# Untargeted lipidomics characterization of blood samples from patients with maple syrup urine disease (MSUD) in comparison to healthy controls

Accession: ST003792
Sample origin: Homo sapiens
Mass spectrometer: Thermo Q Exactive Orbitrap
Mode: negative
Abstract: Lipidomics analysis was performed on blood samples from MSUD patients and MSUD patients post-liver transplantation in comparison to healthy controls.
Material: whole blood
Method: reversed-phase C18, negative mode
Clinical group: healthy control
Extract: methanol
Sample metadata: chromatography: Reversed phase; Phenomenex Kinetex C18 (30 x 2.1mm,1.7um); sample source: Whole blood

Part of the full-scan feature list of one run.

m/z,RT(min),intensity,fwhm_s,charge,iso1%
526.6731,1.63,1.6e4,3,-,-
255.2466,1.63,1.2e4,5,-,-
163.0754,1.63,9.0e3,26,-,-
315.1454,1.63,7.7e3,7,-,-
165.0547,1.63,6.2e3,4,-,-
169.0609,1.63,5.9e3,3,-,-
325.2385,1.63,5.7e3,2,-,-
341.2700,1.64,2.0e4,3,-,-
371.2442,1.64,8.9e3,26,-,-
355.2492,1.64,8.2e3,15,-,-
480.3096,1.64,7.5e3,2,-,-
158.0893,1.64,5.9e3,6,-,-
309.1744,1.65,1.9e5,3,1,17
323.1687,1.65,3.2e4,12,1,29
516.2733,1.65,1.9e4,3,-,-
132.9221,1.65,8.1e3,14,-,-
429.2856,1.65,7.2e3,2,-,-
251.2016,1.65,1.5e4,8,-,-
221.1212,1.65,1.2e4,40,-,-
249.1859,1.65,1.1e4,2,-,-
490.8919,1.65,9.4e3,6,-,-
438.2946,1.65,7.0e3,2,-,-
367.3584,1.65,6.9e3,3,-,-
297.2798,1.65,6.9e3,7,-,-
271.1552,1.65,6.1e3,3,-,-
426.8767,1.66,1.5e4,15,-,-
488.8951,1.66,1.3e4,13,-,-
229.1806,1.66,6.7e3,10,-,-
201.0151,1.66,6.3e3,3,-,-
174.0011,1.66,6.2e3,6,-,-
279.1636,1.67,7.3e4,4,1,18
501.6653,1.67,2.1e4,3,-,-
430.8709,1.67,1.8e4,17,-,-
318.9048,1.67,9.4e3,11,-,-
270.0031,1.67,6.5e3,3,-,-
313.0786,1.68,1.5e5,6,-,-
479.2836,1.68,6.7e4,3,1,28
293.2125,1.68,6.3e4,4,-,-
314.0778,1.68,3.0e4,6,-,-
428.8737,1.68,2.3e4,15,-,-
365.0318,1.68,1.0e4,48,-,-
432.8679,1.68,8.5e3,3,-,-
152.0342,1.68,7.5e3,5,-,-
459.2025,1.68,7.2e3,2,-,-
224.0854,1.68,6.9e3,7,-,-
367.2129,1.68,2.6e4,3,-,-
283.2282,1.68,2.1e4,36,-,-
315.0750,1.68,2.0e4,6,-,-
255.2467,1.68,1.2e4,6,-,-
379.2466,1.68,1.1e4,4,-,-
221.1542,1.68,9.5e3,6,-,-
137.0231,1.68,7.8e3,12,-,-
316.9076,1.68,7.3e3,5,-,-
239.9126,1.68,6.9e3,8,-,-
385.2596,1.68,6.9e3,7,-,-
166.0500,1.68,6.0e3,3,-,-
568.2683,1.69,1.2e5,3,1,32
478.2940,1.69,3.0e4,3,-,-
492.2198,1.69,2.3e4,4,-,-
345.2435,1.69,1.5e4,4,-,-
245.1395,1.69,8.6e3,26,-,-
271.1917,1.69,7.2e3,11,-,-
365.2697,1.70,8.0e4,3,1,18
393.1720,1.70,5.6e4,5,1,25
520.2681,1.70,4.3e4,3,1,26
162.0616,1.70,3.1e4,4,-,-
396.1462,1.70,2.3e4,5,-,-
566.2498,1.70,1.3e4,5,-,-
283.1190,1.70,8.6e3,8,-,-
160.9380,1.70,6.9e3,4,-,-
353.2004,1.71,1.6e5,3,1,16
183.0117,1.71,4.7e4,5,-,-
321.2434,1.71,3.5e4,3,-,-
238.9125,1.71,3.2e4,68,-,-
174.9331,1.71,2.1e4,28,-,-
390.2949,1.71,1.7e4,80,-,-
1228.3390,1.71,1.7e4,8,-,-
161.9345,1.71,1.5e4,31,-,-
453.1807,1.71,1.3e4,4,-,-
409.1458,1.71,1.2e4,4,-,-
613.1748,1.71,1.0e4,8,-,-
177.0911,1.71,8.4e3,5,-,-
195.1019,1.71,7.7e3,13,-,-
178.9718,1.71,7.3e3,3,-,-
160.0605,1.71,6.8e3,8,-,-
514.6729,1.72,1.3e5,3,2,55
615.1701,1.72,1.3e5,12,1,40
1289.3896,1.72,1.1e5,9,1,88
630.1777,1.72,7.5e4,10,-,-
710.1501,1.72,2.5e4,12,-,-
142.9236,1.72,2.1e4,38,-,-
232.9752,1.72,1.6e4,82,-,-
1245.3442,1.72,1.2e4,7,-,-
331.1401,1.72,8.8e3,6,-,-
637.1516,1.72,8.5e3,4,-,-
346.0561,1.72,8.0e3,9,-,-
355.2856,1.72,6.6e3,2,-,-
233.1543,1.73,1.1e5,5,1,20
672.2242,1.73,4.6e4,9,1,35
696.1654,1.73,2.3e4,13,-,-
